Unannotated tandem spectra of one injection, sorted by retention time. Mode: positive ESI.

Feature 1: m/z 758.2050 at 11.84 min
{"x": [117.096, 175.138, 409.270, 431.280, 438.291, 447.294, 460.306, 489.324, 518.348, 525.353, 547.367, 563.375, 723.492, 737.499, 740.506, 754.850, 755.195, 756.492], "i": [0.729, 0.723, 0.674, 0.847, 0.883, 0.650, 0.847, 1.000, 0.956, 0.613, 0.625, 0.649, 0.715, 0.768, 0.627, 0.705, 0.822, 0.715]}

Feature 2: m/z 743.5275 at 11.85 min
{"x": [117.095, 380.246, 389.253, 409.268, 438.293, 447.293, 467.308, 496.332, 525.350, 725.500, 725.832, 726.167, 737.503, 740.175, 740.508, 740.843, 741.177, 741.513], "i": [0.081, 0.086, 0.085, 0.095, 0.106, 0.090, 0.106, 0.108, 0.106, 0.300, 0.327, 0.178, 0.085, 0.620, 1.000, 0.602, 0.323, 0.135]}

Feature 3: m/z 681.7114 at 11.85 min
{"x": [115.079, 175.136, 453.296, 461.292, 475.305, 504.329, 511.338, 519.330, 599.393, 667.443, 677.958, 678.203, 678.414, 678.458, 678.707, 678.957, 679.448, 681.708], "i": [0.037, 0.039, 0.051, 0.053, 0.047, 0.053, 0.052, 0.046, 0.044, 0.052, 0.041, 0.154, 0.056, 0.119, 0.069, 0.040, 0.044, 1.000]}

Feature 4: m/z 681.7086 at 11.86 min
{"x": [157.126, 388.243, 424.273, 446.291, 475.309, 497.323, 504.326, 511.837, 526.342, 533.352, 584.393, 667.446, 678.204, 678.456, 678.709, 678.953, 679.465, 681.708], "i": [0.039, 0.039, 0.043, 0.039, 0.045, 0.047, 0.042, 0.041, 0.039, 0.039, 0.054, 0.043, 0.093, 0.126, 0.058, 0.047, 0.045, 1.000]}

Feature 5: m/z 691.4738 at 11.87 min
{"x": [87.050, 117.096, 133.090, 216.924, 425.265, 438.290, 447.290, 482.318, 496.329, 533.355, 547.360, 612.926, 670.953, 671.203, 688.966, 689.211, 689.451, 691.468], "i": [0.383, 0.503, 0.385, 0.370, 0.499, 0.573, 0.370, 0.370, 0.421, 0.364, 0.480, 0.362, 0.359, 0.541, 0.488, 0.603, 0.759, 1.000]}

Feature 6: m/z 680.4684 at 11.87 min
{"x": [175.139, 388.250, 403.246, 409.270, 417.261, 483.312, 504.326, 525.350, 577.378, 676.960, 677.410, 677.704, 677.953, 678.204, 678.417, 678.453, 678.715, 678.958], "i": [0.187, 0.190, 0.224, 0.196, 0.243, 0.179, 0.227, 0.180, 0.181, 0.196, 1.000, 0.215, 0.604, 0.831, 0.370, 0.663, 0.397, 0.207]}

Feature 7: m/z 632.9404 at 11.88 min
{"x": [158.967, 226.955, 313.203, 380.243, 409.272, 438.293, 447.296, 467.303, 496.329, 496.831, 518.341, 519.339, 525.356, 547.365, 554.372, 605.394, 609.378, 631.401], "i": [0.470, 1.000, 0.143, 0.230, 0.239, 0.270, 0.161, 0.163, 0.143, 0.162, 0.136, 0.135, 0.156, 0.150, 0.173, 0.155, 0.137, 0.427]}

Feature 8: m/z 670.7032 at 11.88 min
{"x": [87.049, 157.129, 226.954, 424.272, 482.314, 490.312, 511.336, 548.349, 562.375, 656.187, 656.443, 666.947, 667.199, 667.447, 667.701, 667.952, 668.190, 670.700], "i": [0.043, 0.042, 0.045, 0.041, 0.060, 0.038, 0.040, 0.036, 0.043, 0.079, 0.043, 0.053, 0.311, 0.263, 0.243, 0.095, 0.053, 1.000]}

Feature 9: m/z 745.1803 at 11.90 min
{"x": [380.247, 389.251, 409.270, 438.291, 438.792, 447.294, 467.311, 496.333, 505.336, 525.350, 563.380, 621.420, 679.461, 725.501, 725.833, 726.168, 737.503, 745.182], "i": [0.058, 0.052, 0.079, 0.089, 0.044, 0.063, 0.074, 0.067, 0.049, 0.050, 0.045, 0.046, 0.051, 0.081, 0.102, 0.051, 0.061, 1.000]}

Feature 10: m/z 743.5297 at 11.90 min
{"x": [389.254, 409.270, 438.293, 447.292, 467.312, 496.332, 505.336, 525.354, 621.418, 679.461, 725.500, 725.835, 726.167, 737.504, 740.173, 740.507, 740.843, 741.173], "i": [0.305, 0.466, 0.474, 0.360, 0.587, 0.482, 0.398, 0.419, 0.337, 0.418, 0.397, 0.351, 0.279, 0.498, 0.534, 1.000, 0.489, 0.292]}

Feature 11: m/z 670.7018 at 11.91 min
{"x": [87.049, 419.265, 424.779, 453.799, 460.296, 475.303, 482.314, 482.822, 490.311, 504.330, 562.367, 656.436, 667.199, 667.446, 667.698, 667.796, 668.206, 670.701], "i": [0.041, 0.034, 0.034, 0.037, 0.034, 0.034, 0.034, 0.035, 0.044, 0.044, 0.034, 0.073, 0.152, 0.170, 0.118, 0.043, 0.054, 1.000]}

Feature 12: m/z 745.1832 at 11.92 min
{"x": [380.249, 389.252, 409.270, 438.292, 438.792, 447.295, 467.312, 467.813, 496.333, 505.336, 525.354, 563.378, 621.421, 679.463, 725.501, 725.833, 737.504, 745.183], "i": [0.052, 0.045, 0.062, 0.075, 0.044, 0.055, 0.064, 0.042, 0.063, 0.046, 0.056, 0.040, 0.043, 0.048, 0.038, 0.040, 0.051, 1.000]}

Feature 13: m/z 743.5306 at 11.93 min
{"x": [117.096, 380.250, 389.254, 409.269, 438.292, 438.792, 447.294, 467.312, 496.332, 505.337, 525.354, 554.374, 563.381, 621.420, 679.461, 737.504, 740.506, 740.841], "i": [0.565, 0.560, 0.616, 0.841, 0.991, 0.535, 0.790, 0.853, 0.763, 0.671, 0.769, 0.577, 0.539, 0.609, 0.698, 0.937, 1.000, 0.515]}

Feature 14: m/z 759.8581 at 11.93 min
{"x": [117.096, 373.241, 389.252, 402.263, 409.271, 431.284, 433.279, 438.290, 460.303, 467.307, 489.324, 496.332, 518.348, 525.354, 547.365, 563.380, 723.483, 759.858], "i": [0.040, 0.028, 0.035, 0.033, 0.044, 0.042, 0.027, 0.051, 0.039, 0.041, 0.037, 0.031, 0.039, 0.029, 0.029, 0.028, 0.036, 1.000]}

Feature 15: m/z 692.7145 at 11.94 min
{"x": [117.096, 175.138, 226.955, 409.268, 431.284, 432.276, 446.291, 447.297, 460.305, 467.311, 489.324, 525.352, 534.342, 555.364, 576.381, 634.429, 690.448, 692.714], "i": [0.067, 0.050, 0.050, 0.041, 0.041, 0.040, 0.037, 0.041, 0.047, 0.097, 0.042, 0.043, 0.038, 0.053, 0.052, 0.039, 0.046, 1.000]}

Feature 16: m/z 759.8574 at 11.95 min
{"x": [117.096, 402.263, 409.272, 431.284, 433.280, 438.291, 460.303, 467.311, 467.815, 489.323, 496.335, 496.834, 518.346, 525.353, 547.370, 563.379, 679.466, 759.859], "i": [0.033, 0.032, 0.034, 0.042, 0.038, 0.036, 0.045, 0.047, 0.027, 0.035, 0.038, 0.028, 0.035, 0.029, 0.028, 0.031, 0.027, 1.000]}

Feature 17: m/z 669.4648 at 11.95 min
{"x": [117.096, 133.092, 158.970, 226.956, 403.253, 432.274, 446.289, 519.334, 569.381, 665.961, 666.210, 666.459, 666.705, 666.954, 667.204, 667.451, 667.708, 667.960], "i": [0.198, 0.219, 0.365, 0.429, 0.207, 0.193, 0.202, 0.208, 0.210, 0.574, 0.754, 1.000, 0.571, 0.809, 0.995, 0.752, 0.585, 0.208]}

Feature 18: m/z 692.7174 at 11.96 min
{"x": [117.096, 133.090, 175.137, 226.954, 380.246, 409.271, 438.287, 467.311, 491.313, 496.334, 505.333, 525.856, 554.379, 613.402, 665.445, 679.454, 690.466, 692.717], "i": [0.051, 0.042, 0.079, 0.052, 0.051, 0.052, 0.043, 0.051, 0.050, 0.039, 0.047, 0.040, 0.040, 0.041, 0.040, 0.051, 0.060, 1.000]}

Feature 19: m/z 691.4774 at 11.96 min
{"x": [117.096, 177.118, 233.179, 409.272, 431.282, 438.291, 447.292, 467.313, 490.322, 525.349, 547.366, 554.371, 621.417, 670.953, 671.208, 671.462, 689.449, 691.470], "i": [0.905, 0.297, 0.348, 0.493, 0.290, 0.318, 0.284, 0.312, 0.356, 0.342, 0.297, 0.346, 0.325, 1.000, 0.657, 0.389, 0.571, 0.655]}

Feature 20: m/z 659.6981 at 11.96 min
{"x": [226.952, 439.284, 467.312, 496.335, 511.334, 533.350, 540.364, 562.371, 569.376, 645.191, 645.431, 655.938, 656.193, 656.441, 656.692, 656.945, 657.444, 659.696], "i": [0.034, 0.046, 0.036, 0.035, 0.040, 0.043, 0.055, 0.035, 0.038, 0.038, 0.036, 0.038, 0.177, 0.155, 0.187, 0.070, 0.042, 1.000]}

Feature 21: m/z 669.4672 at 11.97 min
{"x": [87.051, 117.096, 158.970, 226.957, 410.261, 417.271, 431.279, 438.289, 460.308, 467.320, 656.453, 665.954, 666.210, 666.460, 666.710, 666.955, 667.204, 667.452], "i": [0.279, 0.319, 0.323, 0.559, 0.254, 0.255, 0.248, 0.225, 0.228, 0.226, 0.231, 0.501, 1.000, 0.924, 0.579, 0.700, 0.785, 0.459]}

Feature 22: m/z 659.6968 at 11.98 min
{"x": [117.096, 439.284, 446.293, 453.294, 467.308, 482.315, 533.349, 540.357, 555.368, 562.375, 645.190, 655.934, 656.194, 656.444, 656.700, 656.949, 657.197, 659.698], "i": [0.039, 0.035, 0.039, 0.035, 0.039, 0.040, 0.039, 0.052, 0.034, 0.034, 0.034, 0.035, 0.164, 0.135, 0.082, 0.045, 0.037, 1.000]}

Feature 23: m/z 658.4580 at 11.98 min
{"x": [117.095, 175.137, 438.288, 467.312, 468.298, 504.335, 505.337, 540.352, 555.365, 569.389, 621.425, 645.183, 655.434, 655.947, 656.197, 656.449, 656.694, 656.954], "i": [0.169, 0.191, 0.144, 0.170, 0.173, 0.155, 0.182, 0.164, 0.177, 0.169, 0.151, 0.200, 0.191, 0.696, 1.000, 0.936, 0.378, 0.157]}

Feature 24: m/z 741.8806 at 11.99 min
{"x": [117.096, 380.249, 389.255, 409.272, 438.293, 438.793, 447.298, 467.313, 467.814, 496.336, 496.836, 505.338, 525.357, 554.376, 563.382, 621.423, 679.465, 737.508], "i": [0.489, 0.557, 0.585, 0.846, 0.941, 0.511, 0.706, 0.948, 0.423, 1.000, 0.515, 0.613, 0.562, 0.556, 0.512, 0.537, 0.627, 0.745]}

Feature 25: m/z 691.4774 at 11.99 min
{"x": [117.095, 157.128, 175.136, 226.956, 380.252, 460.306, 468.301, 496.332, 525.360, 547.867, 670.454, 670.700, 670.955, 671.213, 671.456, 679.469, 689.452, 691.479], "i": [0.863, 0.509, 0.467, 0.469, 0.461, 0.465, 0.467, 0.545, 0.843, 0.478, 0.524, 0.609, 1.000, 0.850, 0.711, 0.533, 0.854, 0.987]}

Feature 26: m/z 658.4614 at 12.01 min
{"x": [117.097, 389.253, 402.258, 419.271, 446.293, 482.315, 496.337, 497.330, 504.328, 526.351, 533.348, 540.369, 555.371, 655.941, 656.195, 656.450, 656.693, 656.947], "i": [0.343, 0.212, 0.200, 0.289, 0.228, 0.204, 0.278, 0.372, 0.266, 0.203, 0.195, 0.208, 0.208, 0.588, 1.000, 0.920, 0.273, 0.276]}

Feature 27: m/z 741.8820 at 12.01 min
{"x": [380.251, 389.255, 409.272, 438.292, 438.795, 447.297, 467.314, 467.813, 496.335, 496.837, 505.340, 525.357, 554.377, 563.378, 621.423, 679.464, 737.508, 740.250], "i": [0.576, 0.509, 0.855, 0.818, 0.500, 0.748, 1.000, 0.418, 0.865, 0.532, 0.583, 0.668, 0.498, 0.550, 0.489, 0.633, 0.731, 0.487]}

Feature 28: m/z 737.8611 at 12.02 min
{"x": [117.096, 175.138, 186.128, 233.178, 351.231, 380.251, 389.255, 409.272, 438.293, 447.297, 467.315, 496.334, 505.339, 525.354, 554.378, 563.381, 621.424, 679.469], "i": [0.783, 0.582, 0.471, 0.517, 0.448, 0.519, 0.679, 0.875, 0.753, 1.000, 0.973, 0.981, 0.802, 0.719, 0.657, 0.805, 0.749, 0.772]}

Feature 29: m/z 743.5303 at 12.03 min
{"x": [117.096, 175.137, 380.250, 389.255, 409.271, 438.290, 438.794, 447.296, 467.313, 496.332, 496.833, 505.337, 525.355, 554.374, 563.378, 621.418, 679.462, 737.505], "i": [0.586, 0.511, 0.588, 0.628, 0.807, 1.000, 0.489, 0.782, 0.985, 0.937, 0.494, 0.688, 0.802, 0.553, 0.553, 0.712, 0.902, 0.919]}

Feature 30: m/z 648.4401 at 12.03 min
{"x": [117.098, 226.953, 409.267, 475.308, 489.321, 505.336, 511.342, 525.353, 634.425, 644.935, 645.185, 645.436, 645.686, 645.937, 646.186, 646.428, 646.931, 648.439], "i": [0.050, 0.054, 0.050, 0.055, 0.055, 0.053, 0.053, 0.084, 0.051, 0.256, 0.406, 0.386, 0.262, 0.089, 0.058, 0.087, 0.073, 1.000]}

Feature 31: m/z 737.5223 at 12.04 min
{"x": [117.096, 157.126, 175.136, 186.129, 233.179, 380.250, 389.254, 409.270, 438.292, 447.295, 467.312, 496.333, 505.336, 525.355, 554.375, 563.379, 621.418, 679.461], "i": [0.957, 0.408, 0.707, 0.551, 0.631, 0.610, 0.637, 0.754, 0.993, 1.000, 0.940, 0.772, 0.967, 0.525, 0.447, 0.812, 0.868, 0.538]}

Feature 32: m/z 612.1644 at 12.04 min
{"x": [87.048, 90.982, 158.968, 200.958, 216.927, 226.955, 380.242, 430.820, 447.293, 475.308, 482.323, 489.322, 504.838, 525.346, 533.350, 547.365, 562.365, 612.167], "i": [0.040, 0.040, 0.054, 0.047, 0.040, 0.042, 0.034, 0.032, 0.049, 0.036, 0.050, 0.036, 0.033, 0.053, 0.036, 0.033, 0.034, 1.000]}

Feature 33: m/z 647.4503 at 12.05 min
{"x": [158.969, 186.128, 438.288, 453.297, 460.299, 467.310, 489.326, 490.323, 496.326, 511.341, 525.856, 526.345, 644.686, 644.934, 645.186, 645.434, 645.687, 645.935], "i": [0.071, 0.085, 0.099, 0.091, 0.080, 0.078, 0.077, 0.096, 0.102, 0.095, 0.074, 0.084, 0.072, 0.485, 1.000, 0.689, 0.420, 0.109]}

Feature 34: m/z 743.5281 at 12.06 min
{"x": [117.095, 175.136, 380.249, 389.252, 409.269, 438.289, 447.294, 467.310, 467.813, 496.332, 496.832, 505.334, 525.354, 554.373, 563.377, 621.419, 679.459, 737.503], "i": [0.586, 0.438, 0.583, 0.595, 0.851, 1.000, 0.743, 0.957, 0.512, 0.906, 0.545, 0.668, 0.748, 0.554, 0.610, 0.629, 0.757, 0.820]}

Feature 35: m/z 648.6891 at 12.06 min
{"x": [175.135, 388.250, 395.251, 417.266, 504.834, 511.336, 518.341, 525.353, 547.364, 634.179, 645.189, 645.432, 645.681, 645.936, 646.189, 646.428, 646.920, 648.688], "i": [0.045, 0.037, 0.042, 0.042, 0.035, 0.047, 0.037, 0.059, 0.039, 0.038, 0.192, 0.109, 0.114, 0.045, 0.039, 0.078, 0.053, 1.000]}

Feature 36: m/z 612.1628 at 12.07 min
{"x": [99.085, 158.967, 216.926, 402.265, 417.266, 431.783, 467.822, 475.299, 496.332, 533.355, 609.413, 610.410, 612.163], "i": [0.028, 0.052, 0.035, 0.037, 0.031, 0.032, 0.030, 0.029, 0.046, 0.043, 0.039, 0.031, 1.000]}

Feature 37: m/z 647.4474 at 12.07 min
{"x": [175.137, 388.247, 389.248, 409.275, 431.283, 447.294, 467.299, 496.332, 496.832, 525.352, 533.350, 554.371, 583.894, 644.931, 645.183, 645.435, 645.688, 645.930], "i": [0.158, 0.129, 0.120, 0.122, 0.146, 0.138, 0.144, 0.129, 0.125, 0.145, 0.129, 0.126, 0.132, 0.443, 1.000, 0.505, 0.358, 0.225]}

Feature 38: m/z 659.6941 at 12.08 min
{"x": [117.096, 133.090, 424.272, 446.291, 460.299, 467.309, 468.303, 489.326, 496.330, 504.332, 518.345, 533.350, 540.353, 554.366, 555.367, 563.376, 656.440, 659.694], "i": [0.040, 0.035, 0.039, 0.032, 0.034, 0.041, 0.031, 0.032, 0.035, 0.032, 0.034, 0.042, 0.033, 0.049, 0.034, 0.034, 0.034, 1.000]}

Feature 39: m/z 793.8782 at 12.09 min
{"x": [117.095, 157.126, 175.136, 409.267, 424.273, 438.289, 453.296, 467.312, 482.314, 496.331, 511.338, 525.351, 540.359, 744.845, 745.180, 745.515, 745.840, 793.879], "i": [0.053, 0.043, 0.048, 0.056, 0.055, 0.060, 0.061, 0.059, 0.046, 0.046, 0.055, 0.045, 0.049, 0.109, 0.133, 0.106, 0.041, 1.000]}

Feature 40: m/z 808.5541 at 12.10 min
{"x": [117.096, 175.136, 186.128, 417.266, 446.289, 467.314, 475.303, 496.329, 504.328, 525.351, 533.348, 562.370, 621.415, 737.497, 759.520, 759.859, 760.181, 808.554], "i": [0.061, 0.051, 0.032, 0.036, 0.037, 0.034, 0.029, 0.033, 0.055, 0.029, 0.049, 0.034, 0.045, 0.028, 0.031, 0.048, 0.030, 1.000]}

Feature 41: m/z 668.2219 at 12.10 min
{"x": [117.094, 226.955, 389.249, 402.260, 409.267, 438.287, 447.289, 467.309, 496.325, 505.327, 554.869, 621.404, 648.685, 648.939, 665.956, 666.206, 666.449, 666.711], "i": [0.269, 0.499, 0.373, 0.403, 0.569, 0.443, 0.495, 0.585, 0.326, 0.441, 0.338, 0.335, 0.448, 0.390, 0.726, 1.000, 0.629, 0.315]}

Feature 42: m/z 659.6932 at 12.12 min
{"x": [117.096, 133.089, 380.246, 409.262, 431.282, 438.293, 453.295, 467.308, 475.308, 483.307, 496.334, 525.346, 525.852, 541.345, 554.374, 570.373, 583.399, 659.694], "i": [0.039, 0.032, 0.034, 0.034, 0.031, 0.039, 0.032, 0.041, 0.029, 0.032, 0.030, 0.037, 0.038, 0.040, 0.044, 0.032, 0.030, 1.000]}

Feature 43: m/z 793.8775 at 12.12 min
{"x": [117.095, 157.126, 409.268, 424.272, 424.774, 438.287, 453.294, 467.310, 482.317, 496.331, 511.836, 598.397, 737.504, 744.848, 745.179, 745.513, 767.514, 793.877], "i": [0.048, 0.037, 0.041, 0.050, 0.036, 0.047, 0.047, 0.045, 0.037, 0.060, 0.038, 0.040, 0.049, 0.085, 0.106, 0.064, 0.037, 1.000]}

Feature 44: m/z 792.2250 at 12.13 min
{"x": [87.050, 117.095, 157.125, 175.137, 186.127, 233.179, 424.275, 438.288, 453.296, 467.309, 482.314, 496.331, 511.334, 554.372, 569.380, 737.503, 744.848, 745.183], "i": [0.468, 0.920, 0.500, 0.856, 0.574, 0.618, 0.575, 0.648, 0.603, 0.584, 0.523, 0.576, 1.000, 0.476, 0.511, 0.536, 0.794, 0.718]}

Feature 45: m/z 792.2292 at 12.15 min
{"x": [117.096, 157.127, 175.136, 424.275, 438.289, 447.296, 453.296, 453.795, 467.312, 477.304, 482.320, 496.325, 505.336, 511.336, 737.504, 745.183, 745.516, 767.514], "i": [0.691, 0.653, 0.729, 0.935, 0.701, 0.600, 0.772, 0.581, 1.000, 0.629, 0.691, 0.563, 0.607, 0.745, 0.566, 0.612, 0.573, 0.549]}

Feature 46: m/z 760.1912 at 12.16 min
{"x": [117.095, 175.138, 389.254, 409.270, 431.281, 438.291, 447.296, 460.304, 467.309, 467.812, 496.330, 496.833, 505.338, 525.353, 621.420, 679.465, 737.499, 760.192], "i": [0.177, 0.098, 0.104, 0.130, 0.112, 0.191, 0.112, 0.107, 0.138, 0.112, 0.164, 0.105, 0.093, 0.134, 0.102, 0.132, 0.101, 1.000]}

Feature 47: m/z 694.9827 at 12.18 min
{"x": [99.086, 117.095, 175.136, 359.228, 410.263, 526.350, 681.450, 681.711, 681.966, 691.468, 691.720, 691.984, 692.226, 692.462, 692.712, 692.964, 693.212, 693.460], "i": [0.119, 0.220, 0.180, 0.132, 0.139, 0.157, 0.147, 0.155, 0.137, 0.189, 0.178, 0.160, 0.122, 0.631, 1.000, 0.806, 0.587, 0.211]}

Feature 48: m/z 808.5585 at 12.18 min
{"x": [117.095, 157.125, 175.137, 380.249, 438.290, 446.292, 467.814, 475.314, 496.331, 504.329, 505.333, 562.372, 563.378, 591.395, 620.413, 737.506, 795.548, 808.556], "i": [0.058, 0.044, 0.035, 0.040, 0.058, 0.035, 0.034, 0.055, 0.059, 0.058, 0.037, 0.047, 0.038, 0.044, 0.034, 0.036, 0.036, 1.000]}

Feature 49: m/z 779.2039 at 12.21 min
{"x": [117.095, 175.136, 373.242, 389.254, 402.263, 431.281, 433.280, 438.286, 460.302, 467.317, 467.812, 489.325, 496.330, 759.519, 759.855, 760.194, 777.018, 779.205], "i": [0.062, 0.048, 0.046, 0.046, 0.047, 0.063, 0.046, 0.050, 0.050, 0.051, 0.060, 0.068, 0.049, 0.077, 0.110, 0.060, 0.043, 1.000]}

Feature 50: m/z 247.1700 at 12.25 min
{"x": [83.067, 107.065, 124.091, 125.096, 148.091, 165.118], "i": [0.065, 0.069, 1.000, 0.060, 0.236, 0.103]}

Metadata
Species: Mus musculus
MS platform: impact
Extract: 50% methanol
Material: feces
Infection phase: post
Health: Chagas disease (infected)
Treatment: Trypanosoma cruzi infection (CL+Luc)
Method: LC-MS C18 positive ESI, maXis Impact
Latitude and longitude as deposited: 32.84 N, 117.26 W
Time: day 7 post-infection
